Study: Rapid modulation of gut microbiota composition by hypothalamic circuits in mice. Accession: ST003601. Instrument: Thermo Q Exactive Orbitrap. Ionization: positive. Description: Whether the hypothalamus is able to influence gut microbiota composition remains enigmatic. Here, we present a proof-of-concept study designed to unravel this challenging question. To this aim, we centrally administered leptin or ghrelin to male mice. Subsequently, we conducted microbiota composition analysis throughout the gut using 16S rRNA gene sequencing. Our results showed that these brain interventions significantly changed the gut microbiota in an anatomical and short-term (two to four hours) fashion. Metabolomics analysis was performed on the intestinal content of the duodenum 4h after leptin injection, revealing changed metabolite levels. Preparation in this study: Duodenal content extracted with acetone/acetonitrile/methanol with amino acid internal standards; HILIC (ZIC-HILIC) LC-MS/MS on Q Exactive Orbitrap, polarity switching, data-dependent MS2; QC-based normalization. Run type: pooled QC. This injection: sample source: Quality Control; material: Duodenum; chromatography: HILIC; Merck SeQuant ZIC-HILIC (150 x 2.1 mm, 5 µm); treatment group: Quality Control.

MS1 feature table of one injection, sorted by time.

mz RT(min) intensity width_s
83.0400 23.53 1.3e5 71
240.0961 23.53 2.9e4 74
131.5334 23.69 6.0e4 42
184.9854 23.74 1.2e6 42
199.0011 23.74 5.3e5 45
181.0143 23.74 2.1e5 64
200.9965 23.74 2.0e5 48
203.9710 23.74 1.2e5 48
174.9566 23.74 4.5e4 61
252.9726 23.74 3.4e4 87
332.9166 23.74 2.9e4 19
145.0971 23.74 2.7e4 232
226.0118 23.80 4.8e5 45
183.0098 23.80 8.3e4 61
244.9974 23.80 6.1e4 71
182.0221 23.80 5.5e4 45
217.9792 23.80 5.2e4 68
140.9956 23.80 4.9e4 42
213.9415 23.80 3.5e4 45
202.9941 23.80 3.0e4 39
243.0020 23.85 1.4e5 68
211.9463 23.85 8.1e4 42
111.0202 23.85 6.1e4 36
188.9783 23.85 5.7e4 45
143.9584 23.85 4.6e4 32
334.9110 23.85 3.1e4 32
95.0572 23.85 3.0e4 45
139.9878 23.90 4.4e5 55
201.9756 23.90 2.9e5 64
215.9836 23.90 9.0e4 52
75.0917 23.90 4.4e4 39
238.9069 23.90 3.5e4 42
81.0648 23.90 3.3e4 68
200.0044 23.90 3.2e4 39
225.9618 23.90 2.7e4 48
83.0580 23.96 2.6e5 36
114.0623 23.96 4.1e4 83
140.1069 23.96 3.5e4 483
330.9151 23.96 3.2e4 39
168.1018 24.01 2.7e4 377
